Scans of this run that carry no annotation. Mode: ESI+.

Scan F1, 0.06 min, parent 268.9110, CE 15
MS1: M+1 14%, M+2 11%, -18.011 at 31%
70-100%	192.8705	191.9290	150.9156	149.9067	131.0310
30-70%	216.8757	215.1209	210.8768	207.8718	195.8162	192.9132	183.9324	169.0631	167.9181	164.9382	163.8073	133.9102	132.9588

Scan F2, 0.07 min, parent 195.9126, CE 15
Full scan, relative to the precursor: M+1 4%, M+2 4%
70-100%	178.0743	156.9657
30-70%	188.8519	174.0813	158.8288	140.9577	140.9220	138.8918	136.9323	118.8990	113.9638	107.0586

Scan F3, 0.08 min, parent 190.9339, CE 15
70-100%	135.0429	131.9991	120.0817	107.0467
30-70%	165.0714	136.0509	135.0487	109.9925

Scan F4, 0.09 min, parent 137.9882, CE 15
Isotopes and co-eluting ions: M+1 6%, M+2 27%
70-100%	132.5912

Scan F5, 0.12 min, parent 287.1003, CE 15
70-100%	209.8746
10-30%	250.8967	229.8845	228.8818	227.8813	212.8629	210.8736	142.9675
0-10%	251.9086	245.8946	216.8662	212.8710	211.8730	200.9080	192.8767	171.8589	149.9050	123.0556

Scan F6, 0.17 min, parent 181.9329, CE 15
70-100%	171.1575	131.0431	129.0716	123.9263	118.9920
30-70%	146.8972	145.0305	101.9397

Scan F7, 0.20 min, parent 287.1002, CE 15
70-100%	209.8721
30-70%	227.8851	210.8733
10-30%	245.8962	229.8705	228.8835
0-10%	268.9059	250.8966	226.8826	212.8777	211.8693	192.8717	190.9087	168.9209	157.9825	149.9064	148.9225	132.9024

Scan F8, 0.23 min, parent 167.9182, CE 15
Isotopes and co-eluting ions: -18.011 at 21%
70-100%	116.0516
30-70%	110.0336
10-30%	154.0683

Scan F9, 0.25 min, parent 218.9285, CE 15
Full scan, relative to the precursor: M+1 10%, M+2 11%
70-100%	136.9330	118.9200
30-70%	193.8888	177.9820	169.2138	143.0761	133.9146	131.0676	126.9967	122.0239
10-30%	202.0338	198.7671	185.2054	162.9276	151.9503	150.0396	149.9311	121.9688

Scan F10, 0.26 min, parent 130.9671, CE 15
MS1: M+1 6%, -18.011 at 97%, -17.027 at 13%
70-100%	116.0496	113.9671

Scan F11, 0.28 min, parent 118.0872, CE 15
70-100%	118.0863

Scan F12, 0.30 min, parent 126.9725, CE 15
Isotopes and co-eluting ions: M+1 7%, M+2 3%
70-100%	125.0116	120.8777
30-70%	115.8749

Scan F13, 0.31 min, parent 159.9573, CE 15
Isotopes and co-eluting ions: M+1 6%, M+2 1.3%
70-100%	103.0083
30-70%	133.0673

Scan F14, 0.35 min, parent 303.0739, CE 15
70-100%	209.8745
30-70%	227.8844	209.8698
10-30%	245.8957
0-10%	267.0079	251.8938	238.8232	228.8832	226.8885	215.8305	210.8804	210.8709	207.8755	192.8692	156.8901	134.0401

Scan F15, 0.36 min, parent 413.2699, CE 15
70-100%	413.2687	339.8274
30-70%	316.8362	311.8385	310.8006	308.7916	304.8204	283.8444	248.8267	232.8335
10-30%	339.8372	307.8447	304.7581	299.7806	298.8947	277.3250	268.8349	266.8417

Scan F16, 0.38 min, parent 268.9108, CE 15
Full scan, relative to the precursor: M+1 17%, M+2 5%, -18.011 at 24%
70-100%	166.9355
30-70%	210.8852	210.8792
10-30%	228.8952	215.7843	209.2485	205.9060	201.8688	195.9093	167.9197	163.8972	149.9070	148.8960	147.0879	132.9205	113.1061	111.9599	102.0871

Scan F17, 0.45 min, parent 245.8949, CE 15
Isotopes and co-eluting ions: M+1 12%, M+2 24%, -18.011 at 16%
70-100%	149.9075
30-70%	190.9337	167.9183	149.9037	147.9098	132.9064	132.9010
10-30%	203.8563	203.2049	190.9383	180.9197	172.9226	168.9294	166.9355	150.9162	150.9108	141.1663	115.0578

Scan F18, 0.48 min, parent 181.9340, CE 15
70-100%	176.2042
10-30%	128.0607	124.0472

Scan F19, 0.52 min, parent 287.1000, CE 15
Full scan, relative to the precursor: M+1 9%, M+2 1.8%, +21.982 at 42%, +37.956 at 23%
70-100%	209.8737
10-30%	229.8771	227.8905	227.8829	210.8793	210.8707	204.8755	150.1329
0-10%	228.8865	223.0726	210.0459	201.9041	192.8728	148.0526	136.0385	134.1134	117.0116	109.1168

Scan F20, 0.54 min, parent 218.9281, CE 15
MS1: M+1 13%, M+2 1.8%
70-100%	118.9216	108.9592
30-70%	194.9398	185.2041	158.9278	155.8848	136.9310	134.9429	128.9708	109.9632
10-30%	210.9366	170.9398	142.9061	141.9186	140.9187	117.9830	112.9910	100.9753

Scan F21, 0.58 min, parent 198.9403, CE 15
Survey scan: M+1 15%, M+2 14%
70-100%	140.9181
30-70%	180.9028	174.2039	157.8927	137.9376	135.9848	118.9652	117.9189
10-30%	173.8845	158.9293	158.9008	156.8941	142.9495	142.0738	129.9618	117.9912	112.0083

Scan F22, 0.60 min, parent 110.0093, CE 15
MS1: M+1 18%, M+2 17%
70-100%	109.0762

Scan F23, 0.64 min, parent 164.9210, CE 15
70-100%	135.9566
30-70%	163.1891	151.9448	148.0595	147.0542	145.8877	141.8899	129.1506	128.9522	120.9545	117.8464	106.8474	105.0193	101.0390
10-30%	155.1952	123.1018	123.0124	100.1096

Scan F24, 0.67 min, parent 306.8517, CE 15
70-100%	191.0802	191.0439	186.9132	130.0845
30-70%	191.0375	180.9051	173.0314	166.0879	164.9226
10-30%	251.9867	238.8580	192.7721	192.0779	173.0245	134.0220	132.0048	128.0696	112.8980

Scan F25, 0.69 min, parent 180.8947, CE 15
70-100%	110.0588
30-70%	164.7934	138.5288	111.0562

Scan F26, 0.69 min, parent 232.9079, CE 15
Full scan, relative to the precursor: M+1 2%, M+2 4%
70-100%	191.0790
30-70%	176.0416	173.9819	164.9295	160.0943	154.0480	120.0038

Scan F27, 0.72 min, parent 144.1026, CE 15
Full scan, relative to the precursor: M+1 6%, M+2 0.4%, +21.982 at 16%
70-100%	144.1025
0-10%	102.0552

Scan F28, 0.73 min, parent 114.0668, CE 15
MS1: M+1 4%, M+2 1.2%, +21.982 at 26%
70-100%	114.0666
0-10%	110.5239	100.4053

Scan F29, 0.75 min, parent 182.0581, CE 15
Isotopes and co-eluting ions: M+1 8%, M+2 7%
70-100%	124.0490
30-70%	166.9456	151.0454	144.0502	134.1301	118.0653	112.0723

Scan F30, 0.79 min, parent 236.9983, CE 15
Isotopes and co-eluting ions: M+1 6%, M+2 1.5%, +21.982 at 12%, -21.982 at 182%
70-100%	234.1659	196.0999	138.0898	132.9888	126.0636
30-70%	197.1420	192.1143	192.0699	178.0984	166.0583	148.0782	138.1033	133.9916	128.9401	126.0697	120.0119	118.0685	110.0589

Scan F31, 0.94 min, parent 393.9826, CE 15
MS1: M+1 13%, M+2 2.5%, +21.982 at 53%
70-100%	203.0206	201.9534	173.9614	164.9207	145.9675	131.9517
30-70%	376.1091	274.0919	223.0134	209.2093	201.9586	154.9785	130.9812	116.9619	114.9484	114.0660	113.9413	101.9781

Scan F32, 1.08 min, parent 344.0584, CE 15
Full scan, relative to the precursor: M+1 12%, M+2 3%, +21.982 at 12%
70-100%	215.0173
30-70%	344.0562	152.0299
10-30%	327.0827	266.8797	259.0087	239.1227	232.9708	220.0582	201.0099	166.0892	162.0915	154.9701	150.0232	147.1143	135.0581	112.0499	101.9792

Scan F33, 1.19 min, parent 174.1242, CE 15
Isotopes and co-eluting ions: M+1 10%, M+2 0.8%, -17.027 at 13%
70-100%	158.8853	155.9558	148.1171	144.1525
30-70%	174.1271	168.8751	166.9667	163.8128	158.9514	150.8601	149.1066	149.0584	147.0576	138.1649	132.0450	130.0665	120.9326	118.9187

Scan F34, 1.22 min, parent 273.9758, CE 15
70-100%	108.0459
30-70%	256.0911	210.0022	194.0174	168.0986	164.0844	156.9809	123.0714	115.0413	110.9737
10-30%	241.0138	208.9919	191.8465	190.0169	171.0123	131.0478	121.0292	119.0094

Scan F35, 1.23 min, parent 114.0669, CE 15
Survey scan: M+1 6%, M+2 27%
70-100%	114.0659

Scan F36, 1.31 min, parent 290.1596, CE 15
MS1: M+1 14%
70-100%	290.1628	129.0783
30-70%	245.9837	230.1418	228.7513	189.9857	186.9135	169.0344	167.9860	164.9180	163.9227	162.0341	152.9861	145.0290	113.9888	111.0466	111.0428	109.0158

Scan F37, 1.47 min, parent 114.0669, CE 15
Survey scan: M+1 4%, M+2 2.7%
70-100%	104.5779
30-70%	114.0673	103.6258	103.0547	101.7615
10-30%	102.5260

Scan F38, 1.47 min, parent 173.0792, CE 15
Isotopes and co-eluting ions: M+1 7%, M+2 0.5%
70-100%	132.0462
30-70%	130.0675	125.0717
10-30%	157.0779	139.0025	134.0381	131.9297	130.0621	118.0645	113.9404	104.0491	103.0556
0-10%	158.0989	149.0585	148.0782	133.0483	116.0524	112.0754

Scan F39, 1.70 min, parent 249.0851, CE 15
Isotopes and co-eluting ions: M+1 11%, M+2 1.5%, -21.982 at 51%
70-100%	162.0780
30-70%	192.0509	137.0458	135.0667	119.0384
10-30%	188.0570	160.0645	149.9064	148.0622	136.0621	119.0351
0-10%	166.9779	158.0633	137.0635	133.9939	133.9132	120.0356	110.0703

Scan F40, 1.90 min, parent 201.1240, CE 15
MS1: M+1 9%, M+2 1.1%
70-100%	187.0916	147.0669	132.0840	121.9929
30-70%	186.0897	185.0472	175.0723	167.0032	159.0921	154.0928	144.0564	137.0145	133.0781	133.0634	133.0099	131.0480	130.0633	123.0264

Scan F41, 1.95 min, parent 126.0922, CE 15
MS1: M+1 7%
70-100%	125.1075
30-70%	126.0960	126.0898
10-30%	126.1108

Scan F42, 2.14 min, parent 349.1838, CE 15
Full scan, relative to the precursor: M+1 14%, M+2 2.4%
70-100%	349.1840
0-10%	146.0603	120.0823

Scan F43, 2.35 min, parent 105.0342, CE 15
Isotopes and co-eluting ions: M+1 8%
70-100%	105.0339

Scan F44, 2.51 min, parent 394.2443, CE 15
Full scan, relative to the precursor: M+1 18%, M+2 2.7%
70-100%	260.0885	259.0811
30-70%	335.0882	314.2198	200.0006	188.0806	178.0922	173.0992	144.0450	137.0592	135.0432	132.0833
10-30%	251.0931	243.1612	215.0639	214.0618	175.0629	133.0771

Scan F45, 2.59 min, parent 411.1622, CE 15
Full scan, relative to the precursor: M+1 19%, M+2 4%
70-100%	241.0748
30-70%	235.1304
10-30%	353.1154	239.1266	236.1344	235.0951	203.1508	176.0803	173.1343	153.0234
0-10%	399.6711	345.0875	324.1216	304.1730	219.1363	216.1010	155.8880	149.0986

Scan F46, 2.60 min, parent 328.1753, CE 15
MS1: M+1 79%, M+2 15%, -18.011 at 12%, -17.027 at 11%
70-100%	282.1707	144.1022
30-70%	288.1746	248.0205	243.0741	218.0833	198.0065	195.9846	183.0902	167.0089	161.0985	156.0679	149.0959	147.9962	143.0852	128.0734	124.1215	105.0695

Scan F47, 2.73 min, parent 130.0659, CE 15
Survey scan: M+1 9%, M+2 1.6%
70-100%	130.0685
30-70%	128.0634	117.0724	115.0542	104.0281	103.0548

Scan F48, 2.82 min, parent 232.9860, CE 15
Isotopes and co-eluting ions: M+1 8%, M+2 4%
70-100%	153.0276
30-70%	188.2215	182.9990	159.9788	127.0570
10-30%	198.8592	197.8711	178.0482	177.1283	173.7849	172.1745	161.0908	147.9844	147.9001	143.8174	130.0672	121.0419	106.0751

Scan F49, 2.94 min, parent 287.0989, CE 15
70-100%	147.9842
30-70%	258.1121	233.0873	216.9603	214.1001	209.8780	200.0319	185.0198	181.0558	178.1389	173.0704	158.0512	157.8254	152.0486	147.0117	133.9826	130.0661	124.0084

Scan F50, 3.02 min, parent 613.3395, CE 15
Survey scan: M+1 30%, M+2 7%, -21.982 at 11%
70-100%	613.3398

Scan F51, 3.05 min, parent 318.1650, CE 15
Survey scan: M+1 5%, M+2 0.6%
70-100%	234.0596	147.0438	107.0495
30-70%	272.1258	258.1621	256.1031	223.1970	219.9775	212.0475	204.7926	201.0226	175.0052	174.0206	170.9904	123.0866	122.0112	117.0733	114.0421

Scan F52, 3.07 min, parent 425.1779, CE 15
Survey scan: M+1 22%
70-100%	251.1214	249.1466	249.1087	235.1678	177.1270	163.1102	157.1034
30-70%	306.7720	300.0869	253.1090	251.1284	235.1733	180.1044	130.9905	130.9680	129.0691	126.9700	119.0848

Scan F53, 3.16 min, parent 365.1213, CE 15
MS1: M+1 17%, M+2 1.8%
70-100%	365.1222	189.0903
30-70%	347.0879	332.1630	323.2682	305.2465	290.0225	264.0263	208.9565	197.0123	176.0417	155.0012	145.0990	145.0857	133.1035	118.0653	116.0065	105.0725

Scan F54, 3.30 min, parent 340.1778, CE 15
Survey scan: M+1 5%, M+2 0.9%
70-100%	340.1789
30-70%	324.9915	313.9542	312.1351	302.0739	295.0750	259.2449	226.8958	210.8988	205.8762	199.0072	194.9491	188.0296	184.9556	156.0012	151.9919	123.0453	119.0611

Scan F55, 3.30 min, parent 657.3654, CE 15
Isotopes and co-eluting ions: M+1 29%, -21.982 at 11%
70-100%	657.3670
0-10%	652.8492	615.2225	588.4553	550.6000	508.9966	502.1239	461.0824	404.0892	394.9096	329.0877	328.1274	310.1109	203.1150	178.0512	161.0998	138.0588	113.9399

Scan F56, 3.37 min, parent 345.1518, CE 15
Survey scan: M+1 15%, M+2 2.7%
70-100%	345.1526
10-30%	139.1126
0-10%	289.0309	269.1361	246.0881	243.0801	241.1467	223.0056	188.0413	185.1187	155.1417	144.1058	144.0996	140.1186	139.0525	131.0855	121.1028	109.1096

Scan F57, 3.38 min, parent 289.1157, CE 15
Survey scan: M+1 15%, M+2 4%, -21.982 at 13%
70-100%	289.1148
10-30%	286.1678	246.1326	209.9890	202.0808	201.1027	166.9335	119.0499	119.0206	111.8938
0-10%	247.0307	230.8833	203.0241	158.9541	151.9262	139.9928	124.0079	120.0120

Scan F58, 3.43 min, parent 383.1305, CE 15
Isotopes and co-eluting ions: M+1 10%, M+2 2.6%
70-100%	383.1292	338.0588	207.0991
30-70%	291.0726	269.1374	264.2883	263.1276	201.0256
10-30%	351.3655	344.1579	335.0477	305.8752	196.9498	193.0310	187.0435	165.1242	130.0615	123.0142

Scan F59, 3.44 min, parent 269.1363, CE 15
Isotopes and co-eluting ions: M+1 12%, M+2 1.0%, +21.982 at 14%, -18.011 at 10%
70-100%	231.1158	190.0132	187.9905	187.0440	171.1176	143.0499	131.0166
30-70%	218.0939	201.9930	198.1231	189.8138	170.1157	149.0958	148.9250	135.0658	133.0062	121.9840	106.0740

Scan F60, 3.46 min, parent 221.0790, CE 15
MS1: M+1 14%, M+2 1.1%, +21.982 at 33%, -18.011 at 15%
70-100%	183.0818	180.0444	161.0155	130.0656
30-70%	206.0629	193.0828	192.0759	182.0688	181.1000	177.0536	162.0663	158.0365	153.9146	153.0527	149.1305	143.0733	121.0340	115.0561

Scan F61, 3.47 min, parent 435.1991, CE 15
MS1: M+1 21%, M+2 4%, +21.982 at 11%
70-100%	193.0525
30-70%	397.0880	365.1383	344.3860	340.3856	332.0382	297.9963	271.0267	264.0702	236.8535	218.1172	207.9477	202.0120	182.9043	147.0427	134.0649	132.9285	107.0519

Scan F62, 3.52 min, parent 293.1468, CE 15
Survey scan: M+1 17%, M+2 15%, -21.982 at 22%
70-100%	179.9894	137.0609
30-70%	279.1435	210.0363	168.9580	161.9775	153.9938	150.9705	118.0663	117.0715	117.0595
10-30%	238.0726	199.9822	187.0778	166.9326	162.1026	156.0979	133.0622

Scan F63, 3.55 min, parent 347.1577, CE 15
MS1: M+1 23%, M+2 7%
70-100%	227.1072	213.0513	186.9829	153.0366	120.0718	112.9226
30-70%	347.1561	225.1194	191.9177	183.0647	179.0849	149.9037	145.0987	143.0159	138.9936	133.9792	129.0726	121.0780

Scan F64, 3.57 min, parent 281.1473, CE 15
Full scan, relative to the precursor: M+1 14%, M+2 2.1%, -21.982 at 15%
70-100%	281.1435	277.0881	237.0005	219.9863	207.9708	206.0779	152.0313	132.9059	119.0863
30-70%	242.7497	237.0384	172.0426	151.0482	137.0292	134.0986	127.0523	124.0899	114.0228

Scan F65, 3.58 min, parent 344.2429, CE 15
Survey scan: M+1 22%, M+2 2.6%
70-100%	344.2432
10-30%	281.1913	254.2319	205.0916	202.0158	165.1285	144.1037	124.1238	123.1187	121.1027	112.0763	107.0875
0-10%	203.0762	202.0210	174.8991	137.1343	119.0847	105.0718

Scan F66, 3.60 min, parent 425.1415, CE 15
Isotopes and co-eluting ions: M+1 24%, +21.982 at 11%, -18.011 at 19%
70-100%	249.1451	203.1074
30-70%	249.1065	207.1025	177.1303
10-30%	340.8835	250.9760	233.1564	233.0912	221.1183	205.0877	190.0949	189.0890	185.0980	170.0589	165.0517	153.0554	149.0971

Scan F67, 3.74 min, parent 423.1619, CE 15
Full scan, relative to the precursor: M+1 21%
70-100%	249.1097	247.1339	147.0463
30-70%	383.1389	345.1590	331.1505	323.0754	305.0744	285.0533	251.1676	251.0628	235.8507	223.0438	207.1068	205.1277	151.1632	141.0155	118.0580

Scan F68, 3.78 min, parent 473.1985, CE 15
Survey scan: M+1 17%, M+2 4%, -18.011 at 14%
70-100%	297.1668
10-30%	298.1434
0-10%	468.7668	412.8517	325.1698	313.1706	312.6678	304.9191	299.1872	298.1720	295.1923	295.0598	286.0470	282.0452	267.1012	235.0334	213.0847	161.0605

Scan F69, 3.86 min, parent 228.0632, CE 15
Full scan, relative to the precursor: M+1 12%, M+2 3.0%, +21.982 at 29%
70-100%	168.9520	149.9061	105.0716
30-70%	201.0987	189.9726	188.0085	187.0071	184.9903	183.0561	174.9847	167.0737	157.9939	157.0692	133.9046	131.0735	130.8998	130.0671	129.0676

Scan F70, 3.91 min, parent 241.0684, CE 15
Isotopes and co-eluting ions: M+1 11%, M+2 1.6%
70-100%	198.0724	186.9869	160.9941	129.0669
30-70%	200.1098	189.0549	171.1178	167.0737	163.0770	160.9866	149.0271	147.9824	136.9909	131.9501	131.0616	117.0582	113.9422	110.9991

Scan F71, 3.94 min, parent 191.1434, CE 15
70-100%	107.0468
30-70%	174.0964	154.0634	133.9125	131.9326	130.0665	106.0664
10-30%	187.0418	147.1210	135.0444	131.0814

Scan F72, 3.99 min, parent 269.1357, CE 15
70-100%	193.1239	153.0213
30-70%	269.1340	241.0687	230.9589	214.0720	213.0202	207.1177	196.0881	174.0003	169.0543	167.9167	155.0143	152.0540	151.9160	142.0745	114.0682	104.0640

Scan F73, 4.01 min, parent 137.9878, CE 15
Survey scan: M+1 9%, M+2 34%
70-100%	132.9954
30-70%	133.9473	115.0531

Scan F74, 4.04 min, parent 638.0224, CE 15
70-100%	543.3221	214.0821
30-70%	285.1552	183.1496	159.1162	127.0874
10-30%	613.3672	564.8109	487.5352	313.1480	303.1659	261.9481	227.1142	175.1189	159.1114	145.0618	141.1024	117.0680

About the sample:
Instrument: Waters SYNAPT G2-S
